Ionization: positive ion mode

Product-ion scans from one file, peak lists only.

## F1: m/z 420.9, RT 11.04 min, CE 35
330.9,1.000
307.0,0.775
411.9,0.653
392.7,0.551
402.0,0.512
420.8,0.484
403.0,0.468
346.0,0.432
345.0,0.390
346.9,0.322

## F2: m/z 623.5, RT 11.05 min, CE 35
606.4,1.000
605.5,0.510
495.1,0.331
435.0,0.253
344.3,0.241
307.0,0.167
431.2,0.137
332.2,0.126
403.3,0.084
263.1,0.083

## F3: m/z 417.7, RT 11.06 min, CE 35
343.0,1.000
353.9,0.719
175.0,0.697
400.3,0.667
232.0,0.634
399.2,0.624
408.6,0.435
249.8,0.422
353.1,0.417
289.0,0.376

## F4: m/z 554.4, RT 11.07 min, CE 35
545.1,1.000
413.6,0.946
546.0,0.774
404.4,0.305
490.3,0.297
427.0,0.238
536.2,0.232
426.0,0.195
471.4,0.183
481.0,0.155

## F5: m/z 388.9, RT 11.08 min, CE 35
329.0,1.000
388.9,0.419
315.0,0.323
371.1,0.285
314.3,0.186
332.7,0.178
370.3,0.162
360.8,0.154
324.4,0.115
345.0,0.110

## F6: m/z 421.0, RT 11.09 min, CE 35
331.1,1.000
307.0,0.656
403.1,0.550
392.7,0.548
411.9,0.496
377.0,0.401
347.1,0.365
356.9,0.335
329.0,0.318
364.8,0.286

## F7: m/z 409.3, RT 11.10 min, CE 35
351.7,1.000
294.2,0.609
391.2,0.338
346.1,0.272
345.2,0.266
400.5,0.261
399.7,0.248
366.1,0.221
317.1,0.212
381.6,0.210

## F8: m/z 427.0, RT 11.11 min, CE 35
214.9,1.000
345.0,0.969
298.9,0.652
232.9,0.240
296.9,0.225
241.9,0.197
359.0,0.179
409.1,0.148
306.9,0.134
316.8,0.126

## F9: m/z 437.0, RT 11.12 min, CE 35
345.0,1.000
309.0,0.125
408.7,0.032

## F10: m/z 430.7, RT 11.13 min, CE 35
303.0,1.000
356.0,0.990
359.7,0.892
342.1,0.586
244.9,0.560
355.0,0.539
360.7,0.522
358.8,0.436
316.2,0.392
356.9,0.390

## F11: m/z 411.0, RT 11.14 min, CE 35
295.2,1.000
409.0,0.517
393.0,0.483
294.2,0.316
390.8,0.305
410.8,0.267
401.1,0.229
282.9,0.209
260.9,0.173
355.0,0.159

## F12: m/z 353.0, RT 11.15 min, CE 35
296.9,1.000
224.7,0.947
289.0,0.698
314.7,0.427
227.0,0.394
244.9,0.323
225.9,0.292
201.8,0.279
352.8,0.276
242.7,0.244

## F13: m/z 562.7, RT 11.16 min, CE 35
554.0,1.000
501.7,0.145
544.8,0.130
545.5,0.109
435.0,0.094
452.8,0.049
499.0,0.032

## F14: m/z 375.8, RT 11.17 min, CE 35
310.9,1.000
307.0,0.913
223.9,0.337
270.0,0.208
248.9,0.169
239.9,0.168
328.8,0.167
308.1,0.157
241.9,0.118
312.0,0.100

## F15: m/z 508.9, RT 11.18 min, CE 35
381.0,1.000
345.0,0.736
491.0,0.652
215.0,0.586
500.0,0.568
358.9,0.293
296.9,0.272
435.0,0.262
398.8,0.219
501.0,0.189

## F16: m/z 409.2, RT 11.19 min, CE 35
351.8,1.000
294.1,0.605
399.5,0.436
391.1,0.400
408.9,0.376
365.1,0.363
281.1,0.335
345.3,0.335
364.2,0.309
400.5,0.279

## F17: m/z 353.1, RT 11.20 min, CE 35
296.8,1.000
224.8,0.860
289.0,0.818
226.9,0.457
314.9,0.355
244.9,0.322
334.9,0.295
225.8,0.294
353.0,0.289
242.9,0.283

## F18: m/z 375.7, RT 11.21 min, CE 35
307.0,1.000
311.0,0.888
224.0,0.304
269.9,0.245
241.8,0.224
249.0,0.169
346.7,0.160
328.7,0.145
308.0,0.131
282.9,0.130

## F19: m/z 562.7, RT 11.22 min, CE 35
553.9,1.000
554.6,0.371
501.6,0.203
544.9,0.164
545.5,0.095
435.1,0.081
452.8,0.051
498.8,0.037
395.3,0.031

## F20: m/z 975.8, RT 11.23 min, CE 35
957.4,1.000
919.4,0.615
777.5,0.327
912.1,0.271
849.9,0.242
902.3,0.221
908.2,0.206
592.2,0.193
958.4,0.190
820.7,0.166

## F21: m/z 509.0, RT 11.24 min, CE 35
345.1,1.000
381.0,0.682
499.8,0.596
490.7,0.527
214.9,0.526
435.0,0.400
398.8,0.323
296.9,0.311
358.9,0.306
500.8,0.265

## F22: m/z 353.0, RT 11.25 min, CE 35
224.8,1.000
296.9,0.761
288.9,0.595
226.9,0.484
244.8,0.316
242.9,0.239
225.9,0.237
334.6,0.233
314.8,0.233
309.0,0.221

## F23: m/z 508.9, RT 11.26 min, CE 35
381.0,1.000
345.0,0.992
500.2,0.596
215.0,0.424
434.9,0.256
398.7,0.250
490.7,0.225
359.1,0.208
445.3,0.183
509.0,0.152

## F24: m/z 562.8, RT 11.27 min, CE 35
553.8,1.000
554.5,0.478
501.7,0.271
545.3,0.251
435.1,0.100
395.3,0.062
452.8,0.044
490.1,0.039
413.1,0.038
317.3,0.035

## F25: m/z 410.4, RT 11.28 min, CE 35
351.9,1.000
401.1,0.747
346.9,0.684
410.8,0.630
342.1,0.610
353.0,0.580
392.4,0.578
295.1,0.576
208.0,0.570
367.9,0.551

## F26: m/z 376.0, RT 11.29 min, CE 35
308.1,1.000
366.6,0.810
307.0,0.726
311.9,0.708
311.1,0.421
316.1,0.391
223.9,0.382
331.1,0.377
348.1,0.366
348.9,0.347

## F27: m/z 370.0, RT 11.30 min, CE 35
307.1,1.000
351.8,0.645
363.3,0.467
243.0,0.426
369.8,0.223
313.0,0.152
260.7,0.135
325.0,0.132
295.5,0.121
314.0,0.109

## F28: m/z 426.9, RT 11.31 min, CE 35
240.8,1.000
214.8,0.830
345.0,0.570
298.9,0.454
232.6,0.235
297.9,0.202
296.8,0.147
242.0,0.141
258.7,0.141
358.9,0.128

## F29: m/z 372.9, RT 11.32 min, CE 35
243.0,1.000
372.9,0.260
260.7,0.227
354.9,0.077
316.9,0.069
245.1,0.065
229.0,0.065
345.0,0.058
328.3,0.056
309.0,0.054

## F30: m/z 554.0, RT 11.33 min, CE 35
545.1,1.000
413.3,0.263
414.0,0.246
490.1,0.154
426.1,0.139
535.8,0.110
536.4,0.103
471.4,0.102
440.0,0.076
340.6,0.072

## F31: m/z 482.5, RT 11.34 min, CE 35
353.8,1.000
296.8,0.433
307.0,0.251
371.7,0.230
354.9,0.229
408.9,0.171
298.1,0.147
436.9,0.123
464.2,0.122
465.1,0.115

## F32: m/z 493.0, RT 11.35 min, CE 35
306.9,1.000
365.0,0.508
474.9,0.339
418.9,0.313
492.9,0.248
483.2,0.163
345.2,0.159
484.3,0.156
383.2,0.119
429.2,0.109

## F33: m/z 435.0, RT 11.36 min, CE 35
307.0,1.000

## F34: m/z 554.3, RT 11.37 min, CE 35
545.2,1.000
404.6,0.307
546.0,0.262
413.4,0.230
414.1,0.201
490.2,0.182
471.5,0.138
426.0,0.137
536.5,0.108
340.4,0.105

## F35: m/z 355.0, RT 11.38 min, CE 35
168.0,1.000
226.8,0.382
185.9,0.250
284.8,0.161
227.9,0.137
244.7,0.132
337.0,0.085
267.0,0.063
182.0,0.060
354.8,0.050

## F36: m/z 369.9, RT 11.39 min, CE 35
307.0,1.000
351.9,0.884
369.7,0.302
243.0,0.259
313.0,0.167
363.4,0.149
260.7,0.125
312.1,0.111
360.9,0.098
357.6,0.088

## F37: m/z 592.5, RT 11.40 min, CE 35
574.4,1.000
408.3,0.591
355.2,0.214
428.2,0.208
583.2,0.199
321.2,0.196
410.1,0.146
234.1,0.140
446.3,0.125
390.4,0.119

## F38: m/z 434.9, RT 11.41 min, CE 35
307.0,1.000

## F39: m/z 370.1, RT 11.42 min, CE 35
307.1,1.000
351.8,0.752
242.7,0.751
363.4,0.498
260.9,0.222
325.0,0.188
360.3,0.179
314.9,0.162
369.9,0.140
313.0,0.120

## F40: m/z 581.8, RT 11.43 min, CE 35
572.7,1.000
564.2,0.320
573.6,0.306
508.9,0.198
563.3,0.119
517.4,0.118
518.1,0.072
565.1,0.066
507.9,0.063
453.2,0.059

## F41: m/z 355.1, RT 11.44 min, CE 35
167.9,1.000
226.9,0.430
185.8,0.218
285.0,0.161
227.8,0.125
244.7,0.111
297.0,0.077
354.9,0.063
267.1,0.055
181.9,0.054

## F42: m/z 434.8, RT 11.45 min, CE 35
307.0,1.000

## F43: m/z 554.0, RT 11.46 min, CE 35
545.2,1.000
413.6,0.558
404.4,0.233
426.0,0.163
536.2,0.163
490.1,0.149
536.8,0.147
440.2,0.121
449.0,0.112
535.5,0.094

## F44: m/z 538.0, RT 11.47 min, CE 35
519.3,1.000
410.0,0.683
520.3,0.530
529.5,0.311
528.5,0.281
473.4,0.242
427.8,0.210
477.7,0.206
463.9,0.176
492.9,0.167

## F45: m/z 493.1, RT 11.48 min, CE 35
307.0,1.000
365.0,0.553
419.0,0.270
345.2,0.183
492.8,0.178
474.5,0.143
476.3,0.143
435.8,0.143
484.9,0.130
401.0,0.127

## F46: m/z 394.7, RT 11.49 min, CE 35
377.2,1.000
309.1,0.820
321.0,0.790
394.4,0.726
303.0,0.679
350.9,0.668
320.1,0.652
337.0,0.596
376.1,0.572
331.0,0.556

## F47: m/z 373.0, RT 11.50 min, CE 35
242.9,1.000
372.7,0.287
260.8,0.280
317.1,0.127
355.0,0.080
244.9,0.066
243.9,0.065
364.1,0.060
260.1,0.058
328.0,0.051

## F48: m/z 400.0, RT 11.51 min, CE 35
214.9,1.000
232.5,0.388
325.9,0.257
272.0,0.215
382.0,0.158
390.1,0.097
381.1,0.092
335.8,0.089
342.9,0.084
356.1,0.072

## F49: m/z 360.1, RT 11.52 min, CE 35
359.8,1.000
315.9,0.472
233.0,0.468
341.9,0.453
315.2,0.445
350.9,0.432
316.9,0.368
324.8,0.352
343.0,0.340
304.1,0.322

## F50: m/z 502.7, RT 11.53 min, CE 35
373.0,1.000
485.1,0.501
375.0,0.435
306.9,0.311
392.8,0.285
428.3,0.261
502.8,0.255
442.7,0.220
459.0,0.200
392.2,0.190

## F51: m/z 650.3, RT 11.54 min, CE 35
606.4,1.000
632.5,0.614
363.3,0.484
633.4,0.453
631.5,0.104
588.3,0.075
558.2,0.070
522.1,0.067
640.9,0.063
589.5,0.063

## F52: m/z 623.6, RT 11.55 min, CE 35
606.4,1.000
605.4,0.497
495.0,0.376
435.0,0.263
344.3,0.258
431.3,0.190
307.1,0.181
332.2,0.115
614.2,0.087
263.1,0.087

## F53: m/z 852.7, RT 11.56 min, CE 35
834.9,1.000
702.9,0.951
781.2,0.668
725.8,0.532
680.0,0.489
809.3,0.459
840.2,0.449
778.7,0.443
779.4,0.438
640.7,0.436

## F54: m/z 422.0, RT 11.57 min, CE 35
412.7,1.000
330.9,0.280
404.1,0.252
307.0,0.180
312.9,0.162
346.9,0.153
332.0,0.148
366.0,0.147
422.1,0.146
377.0,0.140

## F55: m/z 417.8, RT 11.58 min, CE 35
400.2,1.000
174.9,0.888
343.0,0.709
288.9,0.522
290.0,0.511
354.1,0.509
408.6,0.504
399.2,0.473
358.1,0.454
176.0,0.364

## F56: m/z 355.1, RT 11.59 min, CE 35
167.8,1.000
227.0,0.398
185.6,0.211
285.0,0.171
227.8,0.135
244.7,0.120
336.9,0.080
296.9,0.065
182.0,0.057
355.0,0.057

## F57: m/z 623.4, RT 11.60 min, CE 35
606.4,1.000
605.5,0.545
495.1,0.350
344.3,0.266
435.0,0.239
307.2,0.177
431.2,0.160
332.2,0.115
403.2,0.096
263.1,0.090

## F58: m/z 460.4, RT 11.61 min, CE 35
403.7,1.000
432.8,0.754
460.8,0.744
346.0,0.681
443.2,0.607
442.1,0.494
393.1,0.461
311.0,0.452
386.9,0.442
333.8,0.424

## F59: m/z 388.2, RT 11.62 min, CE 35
360.9,1.000
277.7,0.874
257.9,0.808
379.1,0.784
359.9,0.771
260.1,0.727
243.0,0.567
324.9,0.492
315.0,0.477
370.8,0.446

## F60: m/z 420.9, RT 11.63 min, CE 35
307.0,1.000
346.0,0.819
402.1,0.722
377.0,0.718
411.9,0.678
346.9,0.645
364.9,0.607
402.9,0.590
330.4,0.537
331.1,0.529

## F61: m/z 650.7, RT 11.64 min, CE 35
606.4,1.000
632.5,0.765
633.4,0.582
363.3,0.484
634.4,0.246
607.4,0.125
588.4,0.073
589.4,0.071
558.0,0.067
641.0,0.060

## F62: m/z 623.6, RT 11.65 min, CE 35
606.4,1.000
605.4,0.471
495.0,0.366
434.9,0.264
344.2,0.261
307.0,0.171
431.1,0.142
332.2,0.112
614.2,0.095
263.2,0.088

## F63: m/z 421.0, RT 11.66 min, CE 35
330.8,1.000
306.9,0.583
376.7,0.450
403.1,0.386
411.9,0.367
329.0,0.339
392.7,0.326
402.3,0.292
364.8,0.265
346.0,0.242

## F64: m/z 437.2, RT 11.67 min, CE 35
345.0,1.000
309.0,0.251

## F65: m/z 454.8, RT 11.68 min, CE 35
269.9,1.000
243.0,0.201
344.9,0.155
287.8,0.133
454.8,0.078
327.0,0.065
391.0,0.063
392.0,0.052
260.7,0.051
437.1,0.049

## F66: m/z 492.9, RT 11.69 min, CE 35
307.0,1.000
364.9,0.590
364.0,0.291
419.0,0.267
345.0,0.203
475.0,0.177
432.9,0.171
473.0,0.161
342.9,0.121
492.9,0.120

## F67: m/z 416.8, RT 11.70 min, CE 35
175.0,1.000
399.3,0.348
254.2,0.224
216.1,0.150
398.2,0.147
202.1,0.124
353.9,0.098
345.1,0.095
231.9,0.094
363.4,0.090

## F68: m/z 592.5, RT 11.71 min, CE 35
574.3,1.000
408.2,0.617
321.3,0.235
428.2,0.231
583.3,0.202
355.3,0.189
410.1,0.168
234.1,0.139
390.2,0.136
521.5,0.133

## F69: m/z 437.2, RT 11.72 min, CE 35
344.9,1.000
309.0,0.256
362.7,0.050

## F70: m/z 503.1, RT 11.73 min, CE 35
373.0,1.000
392.7,0.506
375.1,0.361
428.4,0.353
307.1,0.302
484.6,0.271
390.7,0.270
503.0,0.228
429.2,0.220
494.0,0.202

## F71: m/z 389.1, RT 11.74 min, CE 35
329.1,1.000
314.9,0.611
388.9,0.393
370.4,0.294
360.7,0.260
333.0,0.244
371.1,0.215
243.0,0.170
260.9,0.157
346.6,0.133

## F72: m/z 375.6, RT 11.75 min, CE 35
307.1,1.000
311.0,0.974
223.9,0.303
269.9,0.188
249.1,0.172
330.0,0.166
328.8,0.163
346.9,0.159
282.8,0.139
240.0,0.134

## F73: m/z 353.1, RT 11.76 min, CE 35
224.7,1.000
296.8,0.961
289.1,0.946
314.9,0.476
227.0,0.393
244.7,0.375
334.9,0.307
225.8,0.284
263.0,0.249
242.9,0.192

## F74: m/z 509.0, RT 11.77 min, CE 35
345.0,1.000
380.9,0.884
434.8,0.865
500.5,0.683
214.9,0.586
490.6,0.437
499.8,0.399
359.0,0.345
491.3,0.248
398.6,0.242

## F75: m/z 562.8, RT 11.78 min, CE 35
553.9,1.000
554.5,0.511
501.7,0.281
545.6,0.168
544.7,0.142
435.0,0.124
452.8,0.064
498.8,0.050
490.1,0.049
395.3,0.045

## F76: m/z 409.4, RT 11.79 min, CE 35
351.9,1.000
345.9,0.444
392.0,0.365
294.2,0.360
365.1,0.297
280.9,0.275
400.0,0.270
334.8,0.246
318.4,0.213
259.1,0.206

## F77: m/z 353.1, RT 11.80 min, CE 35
296.8,1.000
224.7,0.840
289.0,0.578
226.9,0.401
314.8,0.223
225.9,0.221
244.8,0.212
343.9,0.204
202.0,0.198
334.9,0.186

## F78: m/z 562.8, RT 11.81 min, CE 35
553.8,1.000
554.6,0.701
545.1,0.313
501.9,0.177
435.0,0.117
501.3,0.086
452.9,0.071
546.0,0.053
489.9,0.043
492.6,0.041

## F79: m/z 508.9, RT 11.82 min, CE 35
345.1,1.000
380.9,0.981
214.9,0.334
490.9,0.332
499.6,0.293
398.7,0.278
359.0,0.247
500.5,0.218
435.0,0.187
376.2,0.161

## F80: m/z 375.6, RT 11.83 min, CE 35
307.1,1.000
311.0,0.880
223.9,0.306
249.0,0.188
346.8,0.169
241.7,0.164
270.0,0.162
308.0,0.121
328.7,0.114
240.0,0.105

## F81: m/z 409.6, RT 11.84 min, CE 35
294.2,1.000
351.9,0.633
392.2,0.343
391.2,0.290
280.8,0.253
400.1,0.192
352.9,0.157
282.0,0.137
258.8,0.130
345.2,0.129

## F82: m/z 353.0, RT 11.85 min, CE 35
224.9,1.000
296.8,0.584
289.0,0.500
227.1,0.313
314.9,0.290
335.0,0.268
244.9,0.202
242.8,0.202
309.2,0.179
225.9,0.150

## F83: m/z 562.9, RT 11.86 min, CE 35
554.3,1.000
553.6,0.438
501.7,0.243
545.7,0.168
544.8,0.158
435.0,0.128
452.9,0.068
490.2,0.066
395.4,0.058
498.5,0.048

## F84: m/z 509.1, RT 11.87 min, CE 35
380.9,1.000
345.0,0.940
435.0,0.863
499.9,0.575
500.8,0.533
359.0,0.446
490.7,0.409
214.9,0.387
398.6,0.296
296.8,0.281

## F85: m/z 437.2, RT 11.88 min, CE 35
344.9,1.000
309.0,0.252

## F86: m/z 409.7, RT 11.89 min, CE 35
294.2,1.000
351.9,0.257
392.3,0.222
391.1,0.186
346.0,0.182
400.4,0.148
352.8,0.131
207.9,0.117
334.8,0.102
368.8,0.094

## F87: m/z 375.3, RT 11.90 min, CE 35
307.0,1.000
311.0,0.826
223.9,0.271
269.9,0.214
346.7,0.195
249.0,0.183
240.0,0.115
330.0,0.111
241.9,0.107
283.0,0.094

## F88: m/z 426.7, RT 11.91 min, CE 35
240.8,1.000
298.0,0.244
214.8,0.199
258.7,0.188
345.0,0.113
298.9,0.090
232.5,0.068
381.1,0.047
359.0,0.044
408.1,0.038

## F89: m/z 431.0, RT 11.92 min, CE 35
303.1,1.000
360.7,0.425
316.2,0.414
413.4,0.351
358.9,0.349
359.8,0.349
356.1,0.315
430.7,0.262
357.0,0.259
342.0,0.255

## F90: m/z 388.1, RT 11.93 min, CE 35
259.7,1.000
277.6,0.953
257.9,0.896
342.7,0.806
369.9,0.727
360.9,0.628
243.9,0.576
359.9,0.521
324.8,0.485
260.8,0.468

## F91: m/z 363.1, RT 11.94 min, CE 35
242.8,1.000
289.0,0.660
363.0,0.547
306.8,0.457
234.9,0.338
345.1,0.332
319.2,0.294
258.1,0.289
324.8,0.220
342.9,0.218

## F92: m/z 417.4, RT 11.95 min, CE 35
354.0,1.000
231.8,0.965
175.0,0.851
343.0,0.832
399.1,0.650
400.2,0.570
289.0,0.536
176.1,0.530
249.6,0.499
345.0,0.443

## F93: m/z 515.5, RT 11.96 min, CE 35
498.5,1.000
257.0,0.579
242.1,0.438
499.5,0.427
497.8,0.412
175.0,0.342
387.9,0.322
364.9,0.299
387.0,0.291
271.2,0.223

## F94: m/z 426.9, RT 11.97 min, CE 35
240.9,1.000
214.9,0.718
344.9,0.542
299.0,0.310
298.0,0.249
232.6,0.236
258.7,0.163
306.9,0.160
296.8,0.118
242.0,0.111

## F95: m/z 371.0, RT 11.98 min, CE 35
243.0,1.000
260.7,0.220
311.1,0.141
370.8,0.131
314.9,0.100
268.9,0.098
260.0,0.078
326.9,0.077
283.9,0.070
257.0,0.067

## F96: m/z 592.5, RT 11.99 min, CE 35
574.4,1.000
408.3,0.604
321.2,0.252
428.2,0.225
355.3,0.219
583.6,0.153
446.2,0.150
410.1,0.144
521.3,0.131
234.1,0.129

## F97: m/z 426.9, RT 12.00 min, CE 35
214.8,1.000
345.1,0.772
298.9,0.449
232.6,0.348
240.9,0.326
358.8,0.207
307.0,0.178
241.9,0.164
409.2,0.143
296.9,0.136

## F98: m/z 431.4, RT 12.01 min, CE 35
303.1,1.000
357.0,0.381
316.2,0.243
360.7,0.234
413.3,0.217
342.9,0.134
414.3,0.133
360.0,0.124
371.0,0.109
321.0,0.098

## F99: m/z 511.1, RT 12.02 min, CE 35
501.7,1.000
502.4,0.374
493.1,0.294
345.0,0.245
383.0,0.214
317.3,0.200
452.9,0.183
395.3,0.177
437.0,0.129
307.1,0.094

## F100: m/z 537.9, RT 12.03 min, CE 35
519.4,1.000
409.9,0.673
521.1,0.355
475.3,0.337
477.4,0.312
520.3,0.266
411.0,0.228
492.8,0.189
528.5,0.183
353.0,0.172

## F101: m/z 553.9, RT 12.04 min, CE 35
545.2,1.000
413.6,0.498
404.5,0.212
536.2,0.193
426.1,0.157
471.2,0.133
489.8,0.118
340.4,0.091
544.5,0.078
479.9,0.063

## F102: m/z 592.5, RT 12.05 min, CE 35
574.3,1.000
408.2,0.608
321.2,0.237
428.2,0.211
583.6,0.204
355.3,0.204
410.2,0.136
234.1,0.134
446.2,0.120
390.2,0.114

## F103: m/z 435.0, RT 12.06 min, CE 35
307.0,1.000

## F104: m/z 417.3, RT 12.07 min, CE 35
175.1,1.000
399.1,0.389
354.0,0.379
231.8,0.285
343.0,0.281
249.6,0.191
204.7,0.178
254.2,0.147
288.9,0.142
400.3,0.133

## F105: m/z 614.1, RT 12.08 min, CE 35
486.3,1.000
595.8,0.295
604.5,0.291
605.2,0.261
485.5,0.253
596.9,0.220
505.0,0.113
464.0,0.098
539.8,0.098
357.1,0.093

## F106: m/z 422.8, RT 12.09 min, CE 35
413.2,1.000
294.9,0.619
349.0,0.441
404.1,0.421
414.0,0.353
312.7,0.314
366.9,0.282
405.1,0.265
348.0,0.262
332.0,0.253

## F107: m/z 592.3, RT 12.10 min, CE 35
574.3,1.000
408.2,0.625
583.1,0.266
321.2,0.219
428.2,0.209
355.2,0.209
410.2,0.163
234.2,0.143
446.3,0.124
521.4,0.116

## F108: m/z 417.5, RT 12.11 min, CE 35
353.9,1.000
342.9,0.689
175.2,0.595
231.9,0.575
249.8,0.490
288.9,0.427
400.1,0.392
358.0,0.338
399.1,0.327
286.9,0.326

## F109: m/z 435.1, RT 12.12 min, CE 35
307.0,1.000

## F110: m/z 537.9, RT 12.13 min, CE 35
410.0,1.000
519.3,0.999
520.4,0.639
408.9,0.478
381.3,0.427
428.0,0.417
477.4,0.417
447.0,0.384
473.9,0.382
478.2,0.375

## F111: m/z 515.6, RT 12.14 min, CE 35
498.5,1.000
499.5,0.833
257.2,0.674
175.0,0.508
497.5,0.394
242.1,0.326
274.2,0.285
258.2,0.233
365.1,0.228
441.1,0.228

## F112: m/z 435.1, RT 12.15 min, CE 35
306.9,1.000

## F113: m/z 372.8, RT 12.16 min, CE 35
242.8,1.000
372.7,0.252
260.7,0.224
298.0,0.077
354.9,0.073
298.9,0.060
316.4,0.057
245.0,0.054
315.2,0.036
328.5,0.035

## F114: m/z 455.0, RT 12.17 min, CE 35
269.9,1.000
287.7,0.174
242.9,0.142
326.9,0.052
380.9,0.045
454.8,0.045
437.1,0.040
344.9,0.038
392.3,0.035

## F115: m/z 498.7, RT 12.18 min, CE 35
490.7,1.000
370.9,0.724
489.9,0.471
435.8,0.403
424.9,0.339
388.7,0.284
481.2,0.241
434.9,0.240
489.1,0.224
423.9,0.220

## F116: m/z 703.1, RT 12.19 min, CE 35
575.0,1.000
434.9,0.989
307.0,0.690
558.0,0.267
684.7,0.046
517.8,0.040
628.8,0.040

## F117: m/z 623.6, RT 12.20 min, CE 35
606.5,1.000
605.6,0.765
495.0,0.383
344.3,0.346
434.9,0.311
307.0,0.197
431.1,0.191
332.2,0.145
403.2,0.113
263.1,0.110

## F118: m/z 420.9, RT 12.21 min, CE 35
330.9,1.000
307.1,0.883
402.0,0.780
420.8,0.599
346.1,0.575
347.0,0.507
392.8,0.500
377.0,0.499
403.0,0.452
330.3,0.428
